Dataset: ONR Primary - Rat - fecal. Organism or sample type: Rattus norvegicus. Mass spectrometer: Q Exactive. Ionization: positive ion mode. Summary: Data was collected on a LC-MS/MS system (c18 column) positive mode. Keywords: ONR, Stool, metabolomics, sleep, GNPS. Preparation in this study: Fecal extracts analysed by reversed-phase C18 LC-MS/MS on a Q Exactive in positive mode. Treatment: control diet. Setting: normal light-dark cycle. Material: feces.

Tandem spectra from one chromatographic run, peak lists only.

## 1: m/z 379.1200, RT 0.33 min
66.9927(4)
70.0655(9)
84.0810(10)
106.9175(5)
232.9292(11)
379.1216(100)

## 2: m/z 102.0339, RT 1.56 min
56.9654(22)
59.0609(2)
60.0449(5)
71.9522(15)
78.9975(2)
79.0181(4)
83.9301(2)
84.9599(100)
90.9480(2)
97.0078(15)

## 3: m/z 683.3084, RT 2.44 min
91.9129(3)
191.0895(4)
301.0726(100)
301.1048(5)
302.0757(7)
387.2145(13)
405.2252(57)

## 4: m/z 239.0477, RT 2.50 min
72.9376(7)
89.0597(9)
90.9478(7)
91.9110(5)
113.9638(23)
175.0051(8)
193.0158(38)
193.0860(8)
198.0213(77)
216.0325(100)

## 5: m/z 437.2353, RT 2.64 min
86.0966(11)
121.0537(3)
191.9693(3)
271.7245(3)
327.3132(3)
346.8968(3)
437.2356(100)

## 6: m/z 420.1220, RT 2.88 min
181.9905(31)
209.9870(11)
224.0021(8)
236.0021(37)
254.0125(23)
333.0913(28)
335.1062(68)
361.0862(100)
379.0976(9)
397.1081(69)

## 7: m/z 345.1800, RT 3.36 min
72.9206(3)
120.0801(4)
178.0844(7)
190.0842(21)
202.0843(8)
238.0393(5)
327.1670(94)
327.1982(5)
328.1692(4)
345.1777(100)

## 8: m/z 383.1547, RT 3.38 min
59.0497(4)
91.9122(5)
156.0209(4)
180.1022(85)
181.1045(6)
226.0456(95)
351.1305(6)
361.1419(5)
371.1763(4)
383.1553(100)

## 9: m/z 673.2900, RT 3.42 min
83.0858(3)
180.1018(4)
271.1441(3)
285.1596(6)
343.1659(33)
344.1732(100)
345.1765(10)
469.2587(3)
548.2097(5)
673.2924(8)

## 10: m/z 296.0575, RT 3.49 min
72.9376(9)
95.0858(4)
105.0700(4)
154.9791(4)
199.0051(10)
232.9285(12)
237.0205(16)
250.9389(7)
255.0316(100)
273.0420(28)

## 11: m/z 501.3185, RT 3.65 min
91.9105(6)
122.0141(6)
240.8309(6)
501.3174(100)

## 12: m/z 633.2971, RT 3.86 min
134.0966(8)
224.0594(10)
254.0708(7)
383.1278(100)
384.1312(9)
401.1387(50)
402.1433(3)
508.2122(39)
509.2142(8)
633.2965(17)

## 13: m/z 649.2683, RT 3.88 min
315.0791(13)
355.1129(5)
357.0897(4)
398.1044(4)
399.1008(100)
400.1040(12)
417.1113(5)
524.1846(29)
525.1891(4)
649.2711(8)

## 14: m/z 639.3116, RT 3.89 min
91.9089(4)
91.9144(4)
212.0658(56)
224.0661(80)
345.1553(100)
346.1595(12)
389.1448(50)
470.2387(18)
514.2288(37)
639.3138(8)

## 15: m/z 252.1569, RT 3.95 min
67.0550(6)
81.0703(6)
91.9128(6)
95.0858(8)
107.0857(6)
133.1018(5)
171.1180(6)
195.1173(4)
197.1336(5)
252.1573(100)

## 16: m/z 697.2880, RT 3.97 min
134.0963(20)
166.0862(17)
171.1954(4)
180.1017(17)
228.0301(27)
361.1182(4)
375.0986(6)
393.1100(23)
405.1090(100)
406.1106(5)

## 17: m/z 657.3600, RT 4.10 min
66.0047(3)
148.0739(3)
226.0818(73)
329.1835(59)
351.1666(100)
351.2092(6)
352.1692(7)
366.3588(4)
524.8984(4)
544.7593(4)

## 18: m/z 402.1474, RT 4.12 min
93.0702(4)
273.1492(7)
307.1106(8)
319.1101(35)
349.2173(10)
361.1208(20)
367.2274(31)
379.1321(100)
380.1349(8)
385.2377(31)

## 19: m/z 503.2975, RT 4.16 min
54.0761(2)
60.0431(2)
70.9589(3)
90.9290(2)
91.9115(3)
129.9237(3)
145.1013(3)
441.2992(4)
485.2866(4)
503.3020(100)

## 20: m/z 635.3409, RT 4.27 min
148.0732(18)
184.0729(1)
202.0840(41)
203.0875(4)
204.0634(14)
206.0790(20)
327.1683(13)
331.1629(100)
332.1655(11)
635.3420(1)

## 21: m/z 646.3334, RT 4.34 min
122.0967(4)
126.0913(13)
148.0758(86)
162.0912(9)
166.0863(14)
180.1020(100)
182.1174(9)
208.0976(9)
278.1384(5)
646.3385(5)

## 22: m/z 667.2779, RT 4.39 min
174.9143(8)
180.1019(100)
256.0280(8)
337.1203(8)
359.1043(31)
363.0997(76)
381.1129(14)
395.1174(9)
403.9334(9)
611.3434(9)

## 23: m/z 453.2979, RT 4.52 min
91.9115(8)
93.0698(7)
107.0855(15)
109.1013(11)
119.0857(11)
131.0851(8)
147.1167(8)
159.1179(8)
193.1609(7)
453.3039(100)

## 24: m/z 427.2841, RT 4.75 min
95.0854(25)
107.0857(27)
109.1012(47)
145.1013(26)
283.1684(40)
285.1849(25)
381.2779(29)
391.2628(24)
409.2732(82)
427.2815(100)

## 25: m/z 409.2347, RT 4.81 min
91.9127(4)
95.0860(5)
107.0856(5)
109.1017(7)
133.1014(4)
157.1019(5)
183.1166(15)
211.1497(5)
391.2619(7)
409.2322(100)

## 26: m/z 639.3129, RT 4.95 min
67.9987(4)
97.9835(4)
120.9516(3)
212.0671(23)
224.0662(100)
315.1693(6)
335.1349(28)
337.1513(25)
347.1337(8)
445.8830(4)

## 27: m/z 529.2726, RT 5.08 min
355.1892(24)
407.1685(10)
409.1826(18)
411.1990(89)
412.2040(16)
413.1772(6)
429.2091(100)
430.2110(15)
447.2193(49)
488.2478(13)

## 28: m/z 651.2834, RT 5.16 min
180.1021(49)
329.0969(6)
333.1261(12)
347.1057(25)
359.1055(22)
365.1164(100)
366.1191(9)
377.1152(6)
472.1889(10)
651.2844(8)

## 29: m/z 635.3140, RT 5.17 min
164.0473(10)
224.0601(17)
242.0705(7)
331.1391(32)
343.1413(22)
349.1440(100)
350.1484(9)
367.1550(26)
456.2186(8)
510.2282(10)

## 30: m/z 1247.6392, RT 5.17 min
180.1022(48)
333.1268(7)
347.1056(20)
359.1059(21)
364.1205(12)
365.1165(100)
366.1198(9)
377.1167(5)
472.1908(11)
651.2850(28)

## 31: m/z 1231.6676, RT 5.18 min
224.0601(9)
242.0702(3)
331.1328(13)
349.1440(100)
350.1469(7)
361.1445(3)
367.1544(29)
385.1445(11)
456.2166(8)
510.2277(11)

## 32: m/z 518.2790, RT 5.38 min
53.0657(8)
91.9122(13)
413.2385(38)
431.2489(100)
449.2580(70)
467.2699(43)
468.2733(12)
477.2564(15)
495.2640(20)

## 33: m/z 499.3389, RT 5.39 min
91.9104(11)
145.8831(6)
366.0470(7)
445.9659(7)
499.3451(100)

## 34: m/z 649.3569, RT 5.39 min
148.0732(29)
202.0838(100)
288.0506(5)
313.1524(22)
315.1678(79)
327.1691(29)
492.2487(8)
565.1036(6)
617.3312(22)
632.2044(7)

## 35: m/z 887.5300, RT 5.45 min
166.0870(4)
168.1028(4)
180.1021(100)
303.1701(20)
305.1872(13)
345.1819(15)
410.9114(4)
430.2671(23)
470.2647(19)
595.3499(4)

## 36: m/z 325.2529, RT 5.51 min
105.0695(10)
119.0853(8)
145.1014(36)
147.1170(69)
159.1162(8)
161.1332(14)
199.1476(8)
213.1625(8)
307.2416(21)
325.2509(100)

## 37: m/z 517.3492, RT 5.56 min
89.0859(4)
95.9621(3)
119.8766(4)
188.9927(3)
499.3401(15)
517.3451(100)

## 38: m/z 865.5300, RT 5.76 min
80.9481(100)
437.2639(17)
438.2708(2)
473.2408(47)
474.2448(7)

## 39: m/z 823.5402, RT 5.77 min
187.0272(3)
269.8304(3)
413.2364(46)
414.2415(5)
431.2477(47)
432.2549(5)
449.2580(100)
450.2599(4)
467.2688(4)
469.8626(3)

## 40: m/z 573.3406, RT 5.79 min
146.0578(19)
148.0733(22)
202.0840(100)
203.0867(3)
281.1620(5)
315.1676(58)
316.1716(5)
327.1679(29)
328.1712(3)
573.3420(8)

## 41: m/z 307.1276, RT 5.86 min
90.9770(3)
159.0392(62)
307.1281(100)

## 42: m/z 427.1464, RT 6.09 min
107.0854(4)
109.1013(3)
127.1325(3)
149.0960(25)
189.1304(3)
265.2245(3)
359.1598(100)
360.1641(7)

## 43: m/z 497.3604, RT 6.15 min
67.0870(4)
91.9125(4)
184.0733(17)
218.1035(5)
238.1860(4)
329.2446(16)
345.2406(7)
356.8462(5)
412.4083(5)
497.3642(100)

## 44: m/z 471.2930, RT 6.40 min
82.8965(2)
85.9052(2)
106.9088(2)
429.2943(3)
471.2933(100)

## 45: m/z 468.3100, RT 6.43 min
104.1352(6)
161.0159(7)
312.2848(7)
427.2816(100)
428.2862(15)
468.3130(8)

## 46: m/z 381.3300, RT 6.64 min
50.9264(4)
70.0602(4)
102.9957(5)
129.0478(19)
133.8295(5)
136.0296(5)
145.0428(21)
300.8726(5)
381.3305(100)

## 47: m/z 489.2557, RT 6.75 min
80.9483(6)
82.9453(6)
90.9768(27)
91.0673(4)
91.9130(5)
109.1012(5)
270.1044(4)
421.2692(100)
422.2747(8)
489.2597(18)

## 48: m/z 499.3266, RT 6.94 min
66.8806(3)
89.9143(3)
90.9768(14)
158.9645(14)
175.0854(3)
226.9522(7)
264.1360(4)
298.7208(3)
473.6848(4)
499.3215(100)

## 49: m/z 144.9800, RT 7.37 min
62.9295(17)
100.1120(1)
103.9556(12)
121.9663(100)
122.0192(1)
122.9704(1)
144.9823(6)

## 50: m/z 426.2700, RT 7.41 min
54.9634(5)
95.0859(13)
149.0962(7)
257.7535(7)
277.2146(13)
284.3447(6)
426.2743(100)

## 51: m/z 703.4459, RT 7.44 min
55.8984(7)
70.0655(78)
91.9113(10)
226.9507(12)
229.1550(100)
288.1248(8)
629.2623(9)

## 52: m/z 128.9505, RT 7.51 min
55.9350(5)
72.9374(6)
76.0022(5)
77.0014(5)
85.0070(74)
86.0064(100)
88.0759(25)
111.9682(31)
112.9665(14)
128.9525(5)

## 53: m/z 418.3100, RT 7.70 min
109.1016(2)
164.0835(37)
165.0912(100)
166.0956(6)
191.1070(2)
201.1290(2)
205.1222(12)
372.3025(5)
400.2961(15)
418.3075(49)

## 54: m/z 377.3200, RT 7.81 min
75.8745(2)
80.9482(3)
82.9062(3)
101.0073(3)
176.8726(4)
248.8572(3)
276.1963(3)
377.3227(100)

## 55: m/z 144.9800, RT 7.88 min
62.9295(19)
100.1124(1)
103.9556(11)
121.9663(100)
122.9697(1)
131.9618(1)
144.9823(6)

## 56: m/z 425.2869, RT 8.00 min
90.9763(7)
91.9116(12)
91.9886(6)
95.9455(6)
172.1373(7)
201.2015(7)
218.9703(6)
240.1231(6)
425.2881(100)

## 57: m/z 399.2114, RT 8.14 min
57.0705(78)
64.9776(7)
67.0989(6)
176.9151(7)
195.9707(9)
199.0732(9)
311.2936(11)
399.2108(100)

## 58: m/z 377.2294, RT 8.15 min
57.0705(100)
100.0757(9)
156.1386(80)

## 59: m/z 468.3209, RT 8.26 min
61.9623(2)
89.0598(3)
163.8185(2)
172.0497(10)
319.2609(14)
468.3210(100)

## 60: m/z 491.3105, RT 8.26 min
53.9814(6)
90.9771(7)
214.2625(5)
218.9199(5)
225.2767(5)
303.7328(5)
341.2437(26)
347.2735(6)
441.1024(5)
491.3110(100)
